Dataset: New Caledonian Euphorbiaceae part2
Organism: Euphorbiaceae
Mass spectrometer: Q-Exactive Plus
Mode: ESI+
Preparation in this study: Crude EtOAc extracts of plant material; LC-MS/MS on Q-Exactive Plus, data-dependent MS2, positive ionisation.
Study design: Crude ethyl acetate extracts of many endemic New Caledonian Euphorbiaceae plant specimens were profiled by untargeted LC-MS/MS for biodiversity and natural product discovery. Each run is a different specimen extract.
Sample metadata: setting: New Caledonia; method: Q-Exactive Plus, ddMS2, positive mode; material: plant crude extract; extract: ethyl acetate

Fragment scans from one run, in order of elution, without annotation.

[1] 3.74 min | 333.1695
**15–50 %** 143.0858, 173.0963, 185.1329, 187.1116, 191.0699, 199.1113, 203.1069, 209.1315, 211.1482, 213.0775, 213.1270, 227.1058, 237.1268, 241.1234, 241.1589, 243.1374, 251.1427, 315.1587
**> 50 %** 227.1429, 255.1374, 269.1532, 297.1480

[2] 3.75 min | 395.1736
**≤ 15 %** 81.0702, 99.1003, 176.0830, 207.1017, 312.1202
**15–50 %** 182.1538
**> 50 %** 98.0968, 311.1169

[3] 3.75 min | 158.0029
**≤ 15 %** 72.9376, 74.9380, 88.9688, 90.9480, 107.9506, 115.9641, 117.9595, 135.9452, 146.9611, 153.9555
**15–50 %** 55.9350, 78.9974, 97.0078, 128.9507
**> 50 %** 106.9921, 125.0025

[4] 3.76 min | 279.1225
**≤ 15 %** 57.0704, 61.0112, 67.0547, 79.0546, 81.0704, 93.0700, 107.0493, 145.0643, 149.0231, 167.0700, 181.0493, 193.0495, 201.0912, 210.0476, 233.1158, 243.1011, 251.1281, 279.1222
**15–50 %** 195.0649, 211.0596, 223.0597
**> 50 %** 209.0441

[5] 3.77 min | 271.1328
**≤ 15 %** 67.0548, 109.1014, 157.0648, 173.0959, 189.0542, 202.0615, 211.0755, 211.1115, 213.0906, 215.0700, 225.1270, 228.0770, 229.1226, 230.0883, 243.1384, 261.0421
**15–50 %** 201.0544, 201.0909, 214.0625, 253.1224, 271.1328
**> 50 %** 229.0857

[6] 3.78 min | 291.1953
**15–50 %** 55.0549, 57.0341, 67.0548, 91.0544, 95.0857, 105.0702, 107.0494, 117.0700, 145.1011, 147.0802, 161.0961, 273.1839
**> 50 %** 79.0548, 81.0703, 93.0703, 107.0858, 109.0651, 119.0856, 131.0854, 135.0804, 149.0960, 291.1946

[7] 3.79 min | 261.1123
**≤ 15 %** 119.0858, 123.0235, 131.0855, 141.0699, 153.0336, 157.0649, 159.0806, 169.0647, 170.0724, 174.0675, 186.0675, 189.0549, 191.1068, 202.0944, 215.1427, 220.1046, 249.1267, 261.1103
**15–50 %** 135.0233, 189.0910
**> 50 %** 201.0909, 219.1015

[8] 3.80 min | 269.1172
**15–50 %** 83.0496, 123.0077, 145.0648, 157.1010, 171.0801, 180.0931, 208.0879, 209.0956, 213.1277, 233.0957, 251.1065, 269.1172
**> 50 %** 105.0702, 109.0286, 143.0854, 145.1011, 160.0883, 173.0960, 195.1169, 199.0755, 223.1115, 241.1219

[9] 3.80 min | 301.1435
**≤ 15 %** 213.1273
**15–50 %** 62.0191, 83.0495, 109.0286, 145.1005, 160.0881, 169.1009, 181.0646, 183.0808, 185.0594, 195.1168, 196.0881, 197.0959, 197.1321, 199.0750, 251.1063, 269.1166, 301.1424
**> 50 %** 163.0751, 223.1115, 225.1275, 241.1222

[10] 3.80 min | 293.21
**15–50 %** 55.0550, 67.0548, 69.0704, 79.0546, 83.0858, 91.0546, 97.1013, 109.0649, 109.1014, 131.0853, 133.1013, 135.0801, 149.0960
**> 50 %** 81.0703, 93.0702, 95.0495, 95.0858, 105.0700, 107.0857, 119.0856, 151.1114, 293.2098

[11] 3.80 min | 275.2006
**≤ 15 %** 117.0704
**15–50 %** 55.0549, 67.0547, 69.0704, 79.0545, 81.0703, 91.0544, 93.0702, 95.0858, 107.0859, 109.1012, 121.1017, 131.0856, 145.1009, 159.1165, 161.1326, 257.1901
**> 50 %** 105.0702, 119.0856, 133.1011, 147.1167, 275.2001

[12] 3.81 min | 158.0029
**≤ 15 %** 72.9376, 74.9380, 88.9689, 90.9480, 107.9506, 115.9642, 117.9595, 135.9452, 146.9611, 153.9556
**15–50 %** 55.9351, 78.9975, 97.0079, 128.9507
**> 50 %** 106.9921, 125.0025

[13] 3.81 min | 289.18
**15–50 %** 55.0550, 57.0705, 69.0704, 83.0861, 97.0651, 101.0599, 119.0857, 121.0650, 135.0805, 147.0803, 159.0803, 163.0179, 185.0959, 189.1272, 201.0912, 215.1063, 229.1220, 289.1793
**> 50 %** 161.0960, 173.0960, 175.1114, 187.1116

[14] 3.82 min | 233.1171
**≤ 15 %** 159.0803, 174.0992, 187.1115, 197.0959, 215.1064
**15–50 %** 171.0802
**> 50 %** 173.0959

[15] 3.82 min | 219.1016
**≤ 15 %** 145.1010, 158.0724, 160.0835, 174.0993, 202.0943, 219.1013
**15–50 %** 201.0908
**> 50 %** 159.0803, 173.0959

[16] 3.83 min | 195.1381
**15–50 %** 69.0705, 79.0548, 83.0496, 91.0547, 97.0652, 107.0859, 117.0702, 121.0650, 121.1014, 131.0856, 133.1012, 149.1324, 159.1169, 166.9953, 177.1273, 195.1380
**> 50 %** 67.0549, 81.0340, 81.0704, 93.0703, 95.0859, 135.1169

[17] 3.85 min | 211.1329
**≤ 15 %** 69.0705, 95.0859, 97.1016, 129.0699, 131.0856, 133.1012, 175.1117
**15–50 %** 55.0549, 67.0549, 79.0547, 81.0704, 83.0497, 83.0860, 91.0546, 93.0702, 95.0495, 105.0702, 119.0857, 147.1169, 157.1012, 193.1221
**> 50 %** 81.0340

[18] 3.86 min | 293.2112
**15–50 %** 55.0549, 67.0548, 81.0703, 83.0861, 91.0546, 93.0702, 95.0859, 105.0702, 107.0858, 109.0650, 109.1014, 119.0857, 121.1013, 125.0964, 133.1012, 145.1010, 149.0960, 151.1117, 163.1116, 275.2004
**> 50 %** 95.0495, 293.2108

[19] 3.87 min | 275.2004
**≤ 15 %** 149.0958
**15–50 %** 55.0549, 67.0549, 69.0705, 79.0548, 81.0704, 83.0860, 91.0546, 93.0703, 95.0859, 107.0858, 109.1016, 121.1012, 131.0856, 145.1012, 159.1168, 161.1324
**> 50 %** 105.0702, 119.0858, 133.1013, 147.1168, 275.2003

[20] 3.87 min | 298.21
**≤ 15 %** 199.0977, 200.1023, 214.1132, 229.1376
**15–50 %** 212.1068, 213.1102, 227.1297
**> 50 %** 228.1337, 298.2071

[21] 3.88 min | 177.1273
**≤ 15 %** 67.0549, 69.0704, 79.0547, 91.0546, 95.0494, 95.0859, 97.0653, 105.0702, 107.0858, 117.0701, 119.0857, 121.0649, 121.1014, 131.0856, 135.0805, 135.1169, 149.1325
**15–50 %** 81.0704, 93.0703, 133.1012, 159.1168
**> 50 %** 177.1273

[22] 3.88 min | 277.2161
**15–50 %** 55.0186, 55.0549, 67.0548, 69.0705, 79.0548, 83.0860, 91.0547, 95.0859, 97.0652, 105.0701, 107.0858, 109.1015, 119.0856, 121.1014, 133.1012, 135.1168, 147.1169, 149.1324, 277.2162
**> 50 %** 81.0704, 93.0703, 111.0807

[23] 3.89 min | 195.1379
**15–50 %** 55.0550, 69.0705, 79.0548, 83.0496, 83.0860, 91.0546, 97.0653, 107.0859, 117.0702, 121.0650, 131.0855, 133.1012, 149.1327, 159.1170, 177.1272, 195.1377
**> 50 %** 67.0549, 81.0340, 81.0704, 93.0703, 95.0860, 135.1169

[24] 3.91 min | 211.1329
**≤ 15 %** 69.0705, 95.0860, 107.0859, 129.0699
**15–50 %** 55.0550, 67.0549, 79.0548, 81.0704, 83.0497, 83.0861, 91.0547, 93.0703, 95.0496, 105.0702, 119.0857, 131.0856, 133.1012, 147.1168, 157.1011, 175.1117, 193.1222
**> 50 %** 81.0340

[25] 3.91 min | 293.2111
**15–50 %** 55.0550, 69.0704, 79.0548, 91.0547, 105.0703, 109.1017, 119.0858, 121.1013, 135.0804, 145.1014, 151.1118, 163.1118
**> 50 %** 67.0549, 81.0704, 93.0703, 95.0496, 95.0860, 107.0858, 133.1014, 149.0962, 275.2000, 293.2109

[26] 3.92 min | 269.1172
**15–50 %** 123.0079, 171.0806, 180.0932, 181.1011, 190.0987, 209.0956, 251.0470, 251.1062, 254.0337, 269.1174
**> 50 %** 105.0702, 109.0287, 143.0856, 145.1012, 155.0856, 160.0883, 173.0960, 195.1169, 199.0754, 210.0442, 223.1116, 241.1222

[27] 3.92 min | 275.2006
**15–50 %** 55.0549, 67.0548, 69.0705, 79.0548, 81.0704, 83.0860, 91.0547, 93.0702, 95.0859, 107.0859, 109.1015, 121.1013, 131.0856, 145.1013, 149.0961, 159.1167, 161.1326
**> 50 %** 105.0702, 119.0858, 133.1013, 147.1168, 275.2006

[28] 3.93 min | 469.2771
**≤ 15 %** 111.0443, 149.0236, 255.0870, 281.1020, 353.2264, 391.2463, 408.2428, 409.1476, 410.2579, 453.1748
**15–50 %** 155.0701, 193.0496, 237.0754
**> 50 %** 409.2554, 469.2769

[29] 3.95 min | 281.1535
**≤ 15 %** 67.0548, 81.0703, 93.0703, 95.0858, 105.0701, 107.0859, 109.1012, 119.0857, 145.1012, 147.0805, 159.0805, 173.0959, 197.0959, 211.1117, 225.1272, 238.0987, 239.1070, 248.1201, 253.1584, 263.1429
**15–50 %** 121.0650
**> 50 %** 281.1534

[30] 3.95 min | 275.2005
**15–50 %** 55.0549, 67.0548, 69.0705, 79.0547, 83.0860, 95.0859, 107.0858, 109.1013, 121.1013, 131.0855, 135.1169, 145.1011, 159.1166, 161.1323
**> 50 %** 81.0704, 91.0546, 93.0703, 105.0702, 119.0857, 133.1012, 147.1167, 275.2002

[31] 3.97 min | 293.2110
**15–50 %** 55.0549, 69.0705, 79.0547, 83.0860, 91.0546, 105.0700, 109.0651, 119.0856, 121.1015, 145.1011, 147.1167, 149.0960
**> 50 %** 67.0549, 81.0704, 93.0702, 95.0496, 95.0859, 107.0859, 133.1012, 151.1116, 275.2000, 293.2103

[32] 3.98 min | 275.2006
**≤ 15 %** 83.0859, 117.0702, 173.1324
**15–50 %** 55.0549, 67.0548, 69.0705, 79.0548, 81.0704, 93.0703, 95.0860, 107.0858, 121.1012, 131.0856, 145.1012, 159.1167, 161.1324
**> 50 %** 91.0547, 105.0702, 119.0857, 133.1012, 147.1168, 275.2001

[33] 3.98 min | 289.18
**≤ 15 %** 81.0704, 95.0859, 105.0703, 109.1015, 119.0858, 121.1015, 135.0437, 135.0806, 147.0804, 159.0803, 161.0594, 161.0957, 173.0963, 177.0907, 187.1118, 199.1115, 211.1115, 242.1620, 253.1577, 271.1689
**15–50 %** 185.0960
**> 50 %** 289.1795

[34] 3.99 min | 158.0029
**≤ 15 %** 72.9376, 74.9380, 90.9480, 95.0495, 102.0916, 107.9505, 115.9642, 117.9596, 135.9452, 146.9612
**15–50 %** 55.9351, 78.9975, 97.0079, 128.9508
**> 50 %** 106.9922, 125.0026

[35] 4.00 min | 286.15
**≤ 15 %** 55.0550, 83.0859, 95.0859, 99.0808, 145.0646, 185.0961, 187.1117, 197.0961, 197.1323, 198.1360, 199.1119, 211.1481, 216.0735, 221.1323, 222.1356, 240.1462, 242.1620
**15–50 %** 172.0837, 215.0701, 239.1429, 241.1587
**> 50 %** 171.0803

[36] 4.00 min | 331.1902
**≤ 15 %** 81.0702, 95.0857, 131.0855, 145.0649, 155.0854, 157.1011, 161.0958, 171.0801, 173.0962, 197.0957, 211.0751, 225.1267, 235.1473, 241.1586, 271.1331
**15–50 %** 169.1012, 185.0960, 211.1120, 211.1480, 253.1588, 271.1691
**> 50 %** 159.0804

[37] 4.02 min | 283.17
**≤ 15 %** 79.0545, 81.0702, 93.0699, 95.0857, 107.0857, 119.0854, 121.1014, 149.0961, 161.0960, 171.0802, 185.0965, 197.0961, 199.1112, 208.8840, 213.0908, 213.1273, 213.8897, 231.8998, 241.1221, 241.1582
**15–50 %** 121.0649
**> 50 %** 283.1689

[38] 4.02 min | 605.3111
**≤ 15 %** 137.0597, 163.0754, 171.0804, 173.0960, 177.0909, 185.0961, 187.1116, 189.0907, 191.1064, 199.0751, 199.1115, 223.1116, 227.1066, 227.1420, 242.1255, 269.1531, 302.1465
**15–50 %** 241.1221
**> 50 %** 301.1431

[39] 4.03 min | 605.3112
**≤ 15 %** 63.9692, 163.0752, 171.0803, 173.0962, 177.0908, 185.0959, 187.1114, 189.0911, 191.1066, 199.0753, 199.1114, 205.1223, 227.1065, 227.1422, 242.1255, 269.1536
**15–50 %** 137.0597, 302.1463
**> 50 %** 241.1220, 301.1431

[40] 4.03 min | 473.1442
**≤ 15 %** 150.0264, 194.0529, 219.0654, 342.0681, 360.0793, 386.0956, 473.1438
**15–50 %** 175.0389, 359.0758, 429.1180
**> 50 %** 149.0233, 193.0494, 341.0653, 385.0915

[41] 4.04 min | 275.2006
**15–50 %** 55.0550, 67.0548, 69.0705, 79.0548, 81.0704, 93.0703, 95.0859, 107.0857, 109.1015, 117.0700, 121.1012, 131.0856, 145.1011, 149.0959, 159.1167, 161.1326
**> 50 %** 91.0546, 105.0702, 119.0857, 133.1012, 147.1168, 275.2002

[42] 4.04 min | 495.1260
**≤ 15 %** 63.8926, 114.0908, 196.2513, 219.0949, 266.7114, 299.7832, 306.3091
**> 50 %** 63.8888, 495.1263

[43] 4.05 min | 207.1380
**≤ 15 %** 69.0704, 94.0735, 95.0858, 107.0858, 115.9644, 119.0857, 129.0701, 133.1011, 145.1011, 161.1323, 176.0833, 184.9691, 189.1273, 207.1375
**15–50 %** 67.0548, 79.0547, 81.0704, 91.0546, 105.0702, 171.1167
**> 50 %** 93.0703, 147.1168

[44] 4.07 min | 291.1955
**15–50 %** 55.0549, 91.0547, 95.0860, 107.0859, 117.0701, 121.1010, 149.0962, 161.0961, 273.1847
**> 50 %** 57.0342, 67.0548, 79.0547, 81.0704, 93.0702, 105.0701, 109.0650, 119.0857, 131.0855, 135.0804, 145.1009, 147.0804, 291.1947

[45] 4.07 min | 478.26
**≤ 15 %** 98.0216, 153.0547, 198.0735
**15–50 %** 256.0983
**> 50 %** 255.0950

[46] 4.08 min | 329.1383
**≤ 15 %** 109.0287, 155.0854, 160.0880, 173.0962, 181.0650, 195.0802, 224.1145, 233.0968, 236.0833, 297.0760
**15–50 %** 145.1006, 183.0803, 195.1165, 197.1326, 199.0752, 225.1266, 227.0702, 241.1218, 251.1062, 269.1171
**> 50 %** 163.0753, 223.1115

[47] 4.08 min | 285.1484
**≤ 15 %** 107.0856, 131.0490, 169.0644, 171.0805, 184.0859, 185.0957, 197.0593, 197.0958, 197.1321, 199.1113, 207.1166, 210.1034, 211.0756, 211.1109, 226.1312, 229.0854, 253.1236
**15–50 %** 183.0803
**> 50 %** 225.1271

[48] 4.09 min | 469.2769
**≤ 15 %** 95.0857, 107.0857, 310.1699, 409.2020, 410.2575, 469.2747
**> 50 %** 309.1669, 409.2558

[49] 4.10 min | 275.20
**15–50 %** 55.0549, 67.0547, 69.0704, 79.0546, 81.0703, 91.0545, 93.0702, 95.0858, 107.0859, 109.1015, 121.1011, 131.0856, 145.1010, 149.0959, 159.1168, 161.1329, 257.1888
**> 50 %** 105.0701, 119.0856, 133.1011, 147.1166, 275.2000

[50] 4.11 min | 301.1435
**≤ 15 %** 171.0804, 183.0803, 199.0752, 199.1116, 213.1272, 215.1065, 223.1115, 242.1254
**15–50 %** 301.1432
**> 50 %** 241.1220

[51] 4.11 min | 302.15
**≤ 15 %** 145.0648, 171.0804, 183.0805, 199.0754, 199.1117, 200.1152, 213.1274, 223.1118, 302.1468
**15–50 %** 242.1255
**> 50 %** 241.1223

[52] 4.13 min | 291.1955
**15–50 %** 55.0550, 83.0862, 91.0547, 93.0703, 95.0860, 105.0703, 109.1015, 117.0702, 125.0965, 131.0858, 135.0807, 161.0960, 273.1849
**> 50 %** 67.0550, 79.0548, 81.0704, 97.1017, 107.0859, 119.0859, 145.1014, 147.0805, 291.1953

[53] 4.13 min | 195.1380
**15–50 %** 69.0705, 79.0548, 81.0341, 83.0497, 91.0547, 95.0860, 97.0653, 107.0859, 117.0703, 121.0650, 131.0859, 133.1014, 149.1326, 159.1170, 166.9954, 177.1276, 185.0061, 195.1382
**> 50 %** 67.0549, 81.0705, 93.0704, 135.1170

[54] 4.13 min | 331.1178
**≤ 15 %** 211.0758, 256.0727, 270.0886, 271.0960, 271.1320, 273.0757, 285.0749, 287.0912, 288.0959, 298.0836, 299.0909, 300.0913, 302.0745, 315.0863, 317.0975
**15–50 %** 301.0706
**> 50 %** 316.0941, 331.1177

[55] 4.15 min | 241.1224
**≤ 15 %** 81.0704, 143.0855, 157.0650, 162.9736, 185.0600, 185.0959, 186.0676, 195.1172, 198.1037, 200.0807, 200.1146, 208.0883
**15–50 %** 84.9602, 145.0648, 171.0804, 183.0806, 184.0882, 199.0755, 213.1274, 223.1118, 241.1223
**> 50 %** 199.1117

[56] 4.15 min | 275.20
**≤ 15 %** 173.1325
**15–50 %** 55.0549, 67.0549, 69.0705, 79.0547, 81.0704, 83.0861, 93.0703, 95.0860, 107.0858, 121.1014, 131.0856, 145.1013, 149.0959, 159.1168, 161.1325
**> 50 %** 91.0547, 105.0702, 119.0857, 133.1012, 147.1168, 275.2004

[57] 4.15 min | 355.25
**15–50 %** 83.0860, 91.0546, 97.0653, 97.1016, 105.0700, 119.0856, 133.1014, 135.1165, 139.1116, 149.1322, 177.0659
**> 50 %** 67.0549, 69.0706, 79.0548, 81.0704, 93.0704, 95.0859, 107.0859, 109.1014, 121.1014, 137.0960, 177.1275

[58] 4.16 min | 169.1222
**≤ 15 %** 55.0549, 57.0705, 69.0704, 81.0340, 82.0736, 83.0495, 83.0860, 93.0704, 95.0495, 95.0857, 99.0443, 109.0650, 109.1014, 124.1203, 128.9507, 133.1010, 151.1116, 169.1220
**15–50 %** 67.0548
**> 50 %** 81.0703, 123.1169

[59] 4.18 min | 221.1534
**≤ 15 %** 111.0443, 163.1116, 179.1426
**15–50 %** 55.0549, 67.0548, 69.0705, 79.0547, 91.0546, 95.0859, 105.0701, 119.0857, 121.1012, 133.1012, 143.0855, 161.1323, 185.1324, 203.1429
**> 50 %** 81.0703, 93.0702, 95.0495, 107.0857, 221.1534

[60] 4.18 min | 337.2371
**15–50 %** 55.0549, 83.0861, 97.1014, 105.0701, 135.1167, 139.1115, 165.1275, 295.2263
**> 50 %** 67.0547, 69.0705, 79.0547, 81.0703, 93.0702, 95.0859, 107.0857, 109.1014, 119.0856, 121.1012, 133.1013, 137.0959, 147.1168, 277.2153

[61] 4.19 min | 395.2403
**≤ 15 %** 64.9767, 81.0703, 83.0107, 97.1016, 99.1001, 121.1014, 183.1571, 355.2076
**15–50 %** 182.1538, 311.1166, 312.1205, 317.2097, 336.2220
**> 50 %** 98.0967, 335.2181, 395.2398

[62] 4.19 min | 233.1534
**≤ 15 %** 69.0704, 81.0704, 93.0703, 109.0651, 121.1013, 131.0853, 135.1164, 145.1013, 149.0961, 159.1166, 187.1479, 206.1620
**15–50 %** 107.0858, 109.1014, 151.0753, 163.0751, 177.1636
**> 50 %** 95.0859, 123.0805, 135.0804, 205.1586, 233.1534

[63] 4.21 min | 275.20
**≤ 15 %** 257.1895
**15–50 %** 55.0549, 67.0548, 69.0704, 79.0546, 81.0703, 93.0701, 95.0858, 107.0857, 109.1014, 121.1012, 131.0854, 145.1010, 149.0957, 159.1166, 161.1323
**> 50 %** 91.0545, 105.0700, 119.0856, 133.1010, 147.1166, 275.2000
